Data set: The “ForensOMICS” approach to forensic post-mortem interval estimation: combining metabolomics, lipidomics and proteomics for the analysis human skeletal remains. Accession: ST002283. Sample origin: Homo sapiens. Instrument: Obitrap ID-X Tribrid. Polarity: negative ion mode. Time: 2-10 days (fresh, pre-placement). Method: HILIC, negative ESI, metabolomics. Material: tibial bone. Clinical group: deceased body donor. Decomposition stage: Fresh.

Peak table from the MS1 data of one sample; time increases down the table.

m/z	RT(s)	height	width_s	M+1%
1073.482	353	3.3e4	6	-
785.511	353	3.2e4	6	-
859.492	354	3.1e4	4	-
927.480	354	3.0e4	5	-
1005.495	354	6.5e4	5	41
711.426	354	4.9e4	5	37
660.430	355	9.2e4	6	-
633.411	355	5.5e4	6	46
757.417	356	7.4e4	6	54
745.547	356	1.2e5	7	45
661.434	357	3.4e4	7	31
763.571	357	6.7e4	41	-
747.561	359	8.4e4	8	-
694.487	360	3.7e4	6	-
376.902	360	3.3e4	10	-
483.326	361	9.1e4	66	-
760.566	361	4.3e4	6	-
614.497	361	3.2e4	11	-
748.565	361	3.1e4	8	-
685.339	361	3.9e4	12	-
677.497	361	3.5e4	9	34
681.528	361	3.0e4	9	42
759.563	363	8.8e4	6	-
718.536	363	3.3e4	6	-
611.465	363	3.3e4	7	-
831.545	364	1.5e5	7	43
615.493	364	9.4e4	7	-
899.531	364	6.2e4	6	57
1035.504	364	3.3e4	6	-
588.474	365	9.5e4	7	49
861.546	366	3.3e4	6	47
712.480	366	5.6e4	7	65
1136.651	366	4.7e4	7	78
616.496	366	3.9e4	6	-
967.518	366	3.4e4	7	-
922.606	367	5.4e4	5	55
745.480	367	5.3e4	8	61
731.329	367	4.7e4	30	-
798.423	367	3.3e4	32	-
755.350	367	3.1e4	43	-
